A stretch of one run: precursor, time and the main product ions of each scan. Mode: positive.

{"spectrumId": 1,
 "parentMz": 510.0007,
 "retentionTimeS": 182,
 "mz_values": [507.497,498.494,507.990,443.507,480.010,480.482,486.858,339.949,499.486,502.826,247.927,482.410,499.164,441.854,259.928,480.969,95.009,498.440,233.900,407.449,498.567,344.218,452.402,507.704,406.949,417.405,297.894,424.991],
 "intensity_values": [100,89,48,16,16,16,16,15,15,15,14,14,14,13,13,13,12,12,12,12,11,11,11,11,11,11,10,10]}

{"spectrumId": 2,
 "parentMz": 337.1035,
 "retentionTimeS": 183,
 "mz_values": [337.105,335.237,311.906,240.943,282.899,136.073,295.262,317.220,200.936,294.160,301.060,327.935,279.223,322.321,238.897,233.034,292.146],
 "intensity_values": [100,18,15,14,14,13,13,12,12,10,10,9,8,7,7,7,7]}

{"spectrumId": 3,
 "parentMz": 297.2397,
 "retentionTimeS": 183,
 "mz_values": [297.240,239.234,271.123,243.210,203.024,290.898,286.089,255.091,276.259],
 "intensity_values": [100,15,10,10,9,8,8,8,5]}

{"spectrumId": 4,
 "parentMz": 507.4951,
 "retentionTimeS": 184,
 "mz_values": [507.498,498.493,319.930,505.381,431.918,499.013,417.105,344.823,357.387,424.847,432.928,376.813,433.954,189.047,338.858,248.916,263.127,499.114,352.073,480.479,150.966,227.927,259.930,420.833,426.954,381.944,229.928,233.097],
 "intensity_values": [100,59,27,22,21,20,19,17,16,15,15,15,15,15,15,14,14,14,14,14,14,14,14,14,13,13,13,13]}

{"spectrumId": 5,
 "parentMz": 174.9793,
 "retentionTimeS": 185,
 "mz_values": [156.970,138.965,153.064,157.990,159.108],
 "intensity_values": [100,87,54,53,30]}

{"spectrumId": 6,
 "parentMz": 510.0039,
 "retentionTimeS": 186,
 "mz_values": [507.493,498.499,505.569,413.023,395.475,404.492,479.932,489.893,466.880,498.610,312.969,438.783,419.190,395.907,239.128,370.981,360.943,205.002,493.070,267.015,451.496,248.088,501.149,274.991,508.004,368.455,448.706],
 "intensity_values": [100,73,25,23,22,21,20,19,19,19,17,17,16,16,15,15,15,15,14,14,13,13,13,13,13,12,3]}

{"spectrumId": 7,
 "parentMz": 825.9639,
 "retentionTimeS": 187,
 "mz_values": [825.967,581.924,823.027,469.923,184.965,303.967,493.254,532.222,817.272,644.273,357.911,229.916,693.966,360.874,355.903,736.228,654.729,262.911,435.788,431.946,187.946,448.896,693.930,805.964,283.890,329.980,245.894,536.343],
 "intensity_values": [100,13,12,11,11,10,10,9,9,9,8,8,8,8,7,7,7,7,7,7,7,7,6,6,6,6,6,6]}

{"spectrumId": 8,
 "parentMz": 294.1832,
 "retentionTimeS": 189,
 "mz_values": [294.185,276.173,231.110,216.092,168.098,246.118,215.088,277.179,173.131,266.947,107.076,101.059,194.914,230.104,258.968,233.030,197.135,213.158,263.240,258.906,275.175,279.158],
 "intensity_values": [100,64,26,23,22,20,20,20,19,16,15,15,15,15,15,13,13,12,12,11,5,5]}

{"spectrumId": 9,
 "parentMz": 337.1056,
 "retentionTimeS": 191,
 "mz_values": [337.103,330.275,281.933,335.238,331.219,258.004,251.078,101.058,191.178,266.904,275.015,297.240,238.896],
 "intensity_values": [100,12,10,9,8,8,8,6,6,6,6,5,5]}

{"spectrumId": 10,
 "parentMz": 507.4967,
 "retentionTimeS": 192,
 "mz_values": [507.493,498.497,462.007,358.057,450.800,466.341,313.861,451.502,368.880,247.932,320.918,280.990,344.921,360.937,453.940,416.922,410.855,374.016,489.842,498.995,224.937,385.191,389.247,386.895,478.929,392.825,342.920,499.334],
 "intensity_values": [100,61,39,35,29,27,27,27,26,24,23,22,22,20,19,17,16,16,16,15,15,15,13,12,12,12,11,11]}

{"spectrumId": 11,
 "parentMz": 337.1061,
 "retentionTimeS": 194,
 "mz_values": [337.105,151.098,262.165,326.918,290.935,179.068,253.154,335.148,296.267,301.245,335.249,242.026,335.227],
 "intensity_values": [100,15,14,13,13,11,11,10,10,9,7,5,3]}

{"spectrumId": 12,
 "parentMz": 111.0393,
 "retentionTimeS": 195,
 "mz_values": [88.027,87.004,97.028,74.929,99.015,90.052],
 "intensity_values": [100,86,58,44,36,14]}

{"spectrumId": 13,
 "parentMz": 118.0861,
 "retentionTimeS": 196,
 "mz_values": [118.086,115.504],
 "intensity_values": [100,32]}

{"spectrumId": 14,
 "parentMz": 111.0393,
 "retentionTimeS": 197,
 "mz_values": [96.011,88.024,109.036,79.022,97.036],
 "intensity_values": [100,84,41,35,28]}

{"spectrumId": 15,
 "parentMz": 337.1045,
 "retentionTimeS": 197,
 "mz_values": [337.105,278.964,320.248,101.060,329.889,269.864,287.030,295.187,321.385,222.892,212.064,272.899,319.261,231.087,281.150,335.235,294.909,133.084],
 "intensity_values": [100,19,18,18,17,13,12,12,12,10,10,9,9,9,7,6,6,2]}

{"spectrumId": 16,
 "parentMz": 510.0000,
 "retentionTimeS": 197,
 "mz_values": [498.492,507.504,507.997,438.816,250.041,467.256,417.395,302.968,451.488,237.068,498.987,460.365,339.286,353.003,391.128,499.500,480.474,490.878,472.846,499.118,209.121,301.936,186.985,467.847,473.209,322.971,379.261,313.080],
 "intensity_values": [100,55,43,30,25,25,24,23,22,20,20,19,18,18,18,18,17,17,16,16,16,16,15,14,14,13,12,11]}

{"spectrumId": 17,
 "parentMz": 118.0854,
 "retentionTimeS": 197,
 "mz_values": [118.089,100.015,82.012],
 "intensity_values": [100,15,3]}

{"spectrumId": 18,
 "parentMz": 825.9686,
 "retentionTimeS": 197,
 "mz_values": [825.959,263.903,337.899,634.813,250.932,266.880,357.913,519.703,581.967,658.195,429.946,797.413,356.892,559.912,632.211,336.889,561.920,821.996,539.921,673.736,694.979,711.952,451.920,297.927,738.794,748.014,807.557,519.881],
 "intensity_values": [100,17,15,12,11,10,10,9,9,9,8,8,8,7,7,6,6,6,6,6,6,6,5,5,5,4,3,3]}

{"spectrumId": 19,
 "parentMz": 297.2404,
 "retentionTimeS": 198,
 "mz_values": [297.238,97.107,270.921,285.266,257.241,75.001,295.219,211.144,252.894,271.923,279.167,217.036],
 "intensity_values": [100,21,18,16,15,11,9,8,8,7,7,6]}

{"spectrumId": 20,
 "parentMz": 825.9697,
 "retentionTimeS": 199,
 "mz_values": [825.965,581.925,469.916,774.808,596.283,243.896,694.948,415.931,589.917,275.893,317.894,695.957,389.920,635.701,319.927,584.906,487.931,473.889,788.208,227.926,595.240,548.672,674.758,539.769,693.947,768.673,817.408,823.289],
 "intensity_values": [100,12,9,8,8,7,7,6,6,6,6,6,6,6,5,5,5,4,4,4,4,4,3,3,2,2,2,2]}

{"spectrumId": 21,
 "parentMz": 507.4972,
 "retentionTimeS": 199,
 "mz_values": [507.497,498.498,466.877,503.992,395.488,456.788,359.865,311.967,392.889,482.385,145.020,273.825,479.234,321.113,454.946,267.980,420.775,332.871,339.887,388.478,357.963,453.937,291.929,471.977,409.036,313.203,368.943,413.929],
 "intensity_values": [100,52,17,14,12,12,12,11,11,10,10,9,9,8,8,8,8,7,7,7,7,7,7,7,7,7,7,7]}

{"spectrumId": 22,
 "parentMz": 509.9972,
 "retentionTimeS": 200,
 "mz_values": [507.507,498.488,507.983,394.843,337.985,454.958,83.022,320.910,452.320,109.100,466.846,480.533,386.475,233.109,383.848,381.366,157.044,395.487,319.928,412.921,476.994,506.715,451.531,322.919,472.932,490.842,362.809,432.860],
 "intensity_values": [100,54,38,28,24,23,20,20,18,18,18,18,17,16,16,16,15,15,15,14,13,13,13,12,12,11,11,11]}

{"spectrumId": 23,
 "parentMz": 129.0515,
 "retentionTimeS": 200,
 "mz_values": [129.052,110.009,92.946],
 "intensity_values": [100,33,26]}

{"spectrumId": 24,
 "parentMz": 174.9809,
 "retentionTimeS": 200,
 "mz_values": [174.984,131.974,165.093],
 "intensity_values": [100,10,8]}

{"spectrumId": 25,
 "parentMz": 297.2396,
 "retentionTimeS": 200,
 "mz_values": [297.238,237.109,270.913,295.202,201.149,241.190,183.897,257.245,271.089,295.257,197.144,246.993,179.062,275.123,262.898,181.084],
 "intensity_values": [100,17,13,11,11,11,10,10,10,9,8,8,8,7,4,3]}

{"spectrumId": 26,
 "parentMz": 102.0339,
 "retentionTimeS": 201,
 "mz_values": [97.028,84.959,79.015],
 "intensity_values": [100,73,4]}

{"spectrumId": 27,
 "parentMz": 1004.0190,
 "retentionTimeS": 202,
 "mz_values": [943.995,944.985,690.222,776.893,922.006,957.891,756.626,751.736,870.868,901.998,752.725,771.711,868.765,945.057,637.916,945.986,926.803,84.911,962.000,877.266,509.894,86.098,433.984,848.618,960.153,946.033,948.471,969.831],
 "intensity_values": [100,24,10,8,7,7,7,7,7,6,6,6,6,6,6,5,5,5,5,5,4,4,4,4,4,4,4,4]}

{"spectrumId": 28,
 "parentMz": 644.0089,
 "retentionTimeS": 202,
 "mz_values": [644.013,450.787,588.667,470.353,500.140,451.495,581.188,361.874,610.742,390.890,423.396,399.237,373.263,567.766,614.082,368.872,598.481,622.030,565.965,590.754,615.046,538.429,534.826,599.926,530.924,531.901],
 "intensity_values": [100,16,11,11,11,10,10,9,9,9,9,8,8,8,8,7,7,6,6,5,5,5,4,4,4,4]}

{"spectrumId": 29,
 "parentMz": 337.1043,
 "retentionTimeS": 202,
 "mz_values": [337.107,123.025,290.900,302.908,316.930,313.069,335.215,312.907,277.212,293.232,313.142,235.156],
 "intensity_values": [100,13,13,12,11,10,9,9,8,8,8,3]}

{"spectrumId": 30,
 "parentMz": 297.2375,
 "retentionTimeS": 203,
 "mz_values": [297.238,224.911,270.927,277.213,280.154,207.210,275.261,240.232,93.068,266.728,279.213,235.096,279.061,263.046,257.245],
 "intensity_values": [100,24,22,20,17,17,16,15,14,14,13,12,6,5,4]}

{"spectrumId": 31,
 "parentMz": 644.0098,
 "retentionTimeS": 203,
 "mz_values": [644.015,549.966,534.764,507.930,432.838,464.834,385.232,185.132,556.721,400.855,392.827,367.875,374.856,468.948,365.139,570.964,472.299,376.096,406.892,568.136,499.327,436.998,317.059,606.799],
 "intensity_values": [100,14,13,13,12,11,10,10,10,9,8,8,7,7,7,7,6,6,6,5,4,4,4,2]}

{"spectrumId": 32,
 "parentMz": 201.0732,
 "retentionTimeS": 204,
 "mz_values": [201.072,113.032,118.040,146.936,157.069],
 "intensity_values": [100,44,41,24,11]}

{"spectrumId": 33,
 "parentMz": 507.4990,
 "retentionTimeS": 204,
 "mz_values": [498.485,507.506,441.830,442.853,361.416,465.858,246.931,304.879,248.923,411.849,368.909,402.295,451.492,372.974,274.970,313.205,495.336,367.679,404.483,205.002,420.862,478.874,490.151,185.115,320.914,198.915,321.927,317.834],
 "intensity_values": [100,100,38,35,32,32,32,31,31,30,30,30,30,27,26,26,26,25,25,23,23,23,23,22,21,21,20,20]}

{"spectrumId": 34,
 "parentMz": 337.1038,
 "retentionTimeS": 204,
 "mz_values": [337.107,299.911,330.089,312.062,300.879,101.056,269.920,250.157,302.927,290.929,265.130,333.208,329.888,319.276],
 "intensity_values": [100,18,18,17,14,13,13,12,11,11,9,9,8,3]}

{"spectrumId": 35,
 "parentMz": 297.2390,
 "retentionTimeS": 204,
 "mz_values": [297.243,223.953,215.143,260.974,288.918,235.170,295.252,193.042,219.066],
 "intensity_values": [100,24,21,18,16,16,14,13,10]}

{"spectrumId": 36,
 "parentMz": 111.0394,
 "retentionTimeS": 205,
 "mz_values": [90.526,99.533,90.295],
 "intensity_values": [100,56,6]}

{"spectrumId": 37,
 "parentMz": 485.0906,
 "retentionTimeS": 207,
 "mz_values": [311.083,385.046,173.077,312.087,367.035,355.043,349.024,464.868,156.030,385.077,245.106,339.070,313.086,130.040,314.849,156.117,383.393,329.882,148.049,272.895,357.233,428.845,397.938,230.032,482.449,372.030,403.063,448.881],
 "intensity_values": [100,75,32,30,21,20,19,16,16,15,12,11,11,11,11,11,11,10,10,9,9,9,9,9,8,8,8,7]}

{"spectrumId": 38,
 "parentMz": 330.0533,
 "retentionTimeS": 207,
 "mz_values": [313.201,259.033,149.065,312.930,295.197,295.024,311.080,108.050,252.126,310.082,290.912],
 "intensity_values": [100,90,78,66,64,63,62,58,58,53,27]}

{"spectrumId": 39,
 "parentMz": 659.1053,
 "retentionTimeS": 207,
 "mz_values": [333.061,349.035,467.040,559.151,209.149,472.809,458.822,350.033,486.309,625.006,637.536,603.085,261.868,576.842,311.090,659.099,335.060,589.972,348.079,617.917,616.913,351.030,640.741,446.881,265.141,627.832,339.845],
 "intensity_values": [100,47,38,34,33,29,29,28,26,26,26,25,22,22,22,21,20,20,19,19,18,15,14,10,8,5,5]}

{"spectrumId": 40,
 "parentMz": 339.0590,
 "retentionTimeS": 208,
 "mz_values": [337.105,284.884,273.901,256.901,308.910,167.859,235.951,323.250,300.991,163.153,306.149,214.121,267.152],
 "intensity_values": [100,15,15,13,13,12,12,12,11,11,11,8,2]}

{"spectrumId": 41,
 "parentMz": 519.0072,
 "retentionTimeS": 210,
 "mz_values": [507.499,498.489,395.482,259.900,519.011,427.814,404.992,489.512,516.995,350.115,413.939,498.569,171.012,483.656,499.115,358.847,442.481,500.794,324.884,348.966,433.502,448.970,362.835,352.983,334.971,400.779,357.917,386.986],
 "intensity_values": [100,58,31,21,21,17,17,16,16,16,14,14,13,13,12,12,12,11,11,11,11,11,10,10,10,9,9,9]}

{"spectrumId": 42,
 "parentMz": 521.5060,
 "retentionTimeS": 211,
 "mz_values": [507.492,498.507,453.955,507.530,507.993,350.014,352.693,450.869,229.919,408.008,326.407,395.482,398.871,243.098,237.077,519.000,433.500,95.010,394.658,389.993,415.278,431.955,306.868,489.309,516.496,368.134,404.926,319.923],
 "intensity_values": [100,96,81,67,63,61,61,55,53,52,51,47,47,47,44,44,43,42,41,39,38,38,35,34,32,31,31,30]}

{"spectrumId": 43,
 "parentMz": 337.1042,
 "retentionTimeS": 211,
 "mz_values": [337.107,308.910,331.205,252.938,194.911,260.944,321.215,274.915,243.872,325.333,331.229,234.961,255.117,272.882,335.178,275.024,307.151,151.096,296.053],
 "intensity_values": [100,46,43,35,30,28,28,27,26,25,25,20,20,19,19,19,18,14,7]}

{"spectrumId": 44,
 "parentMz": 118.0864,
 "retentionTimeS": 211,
 "mz_values": [118.086,118.036,118.063],
 "intensity_values": [100,15,11]}

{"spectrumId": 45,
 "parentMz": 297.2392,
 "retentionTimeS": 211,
 "mz_values": [237.151,144.108,278.931,109.102,186.142,239.245,283.034,279.270,281.040],
 "intensity_values": [100,93,91,89,88,84,60,52,36]}

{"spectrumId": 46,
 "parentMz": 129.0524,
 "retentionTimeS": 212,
 "mz_values": [129.054,82.063,92.941],
 "intensity_values": [100,12,9]}

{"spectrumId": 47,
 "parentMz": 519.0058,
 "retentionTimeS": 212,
 "mz_values": [507.493,498.497,321.926,247.933,498.992,341.937,385.470,384.967,508.023,426.956,229.931,330.894,501.402,258.964,336.847,454.941,411.921,208.951,412.250,350.962,456.301,516.995,322.935,395.860,377.886,418.760,215.126,249.899],
 "intensity_values": [100,71,41,39,34,28,26,24,24,23,22,21,20,20,18,18,17,16,16,16,15,15,14,14,14,13,12,12]}

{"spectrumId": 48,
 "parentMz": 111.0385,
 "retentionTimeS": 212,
 "mz_values": [88.022,99.000,100.071,97.026],
 "intensity_values": [100,65,36,17]}

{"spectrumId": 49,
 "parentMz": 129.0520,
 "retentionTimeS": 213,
 "mz_values": [129.052,128.032,128.102,129.083],
 "intensity_values": [100,11,6,3]}

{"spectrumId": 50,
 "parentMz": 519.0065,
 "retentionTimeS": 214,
 "mz_values": [507.497,498.493,508.009,498.517,380.944,442.492,480.508,434.786,500.869,516.991,340.914,247.925,488.847,433.048,345.039,301.922,404.480,436.849,250.908,399.196,454.920,420.850,245.934,341.896,500.082,341.926,507.601,343.798],
 "intensity_values": [100,64,49,47,37,33,33,31,27,25,24,23,22,22,22,21,21,21,20,20,20,18,17,17,17,15,11,9]}

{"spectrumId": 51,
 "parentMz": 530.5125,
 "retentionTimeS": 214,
 "mz_values": [507.499,323.276,288.895,519.002,433.501,307.033,507.996,463.808,197.060,248.942,238.961,358.909,490.838,474.190,316.855,468.813,359.843,191.058,227.092,502.812,414.961,337.841,515.043,498.500,364.928],
 "intensity_values": [100,51,50,49,45,43,39,38,37,35,32,32,32,32,29,29,28,28,25,25,21,10,10,9,9]}

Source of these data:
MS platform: maXis
Preparation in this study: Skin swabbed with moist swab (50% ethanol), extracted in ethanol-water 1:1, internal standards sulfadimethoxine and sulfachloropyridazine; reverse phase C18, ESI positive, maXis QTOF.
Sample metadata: run type: pooled QC; method: C18 reverse phase, ESI positive, maXis
Title: Shiseido skin samples
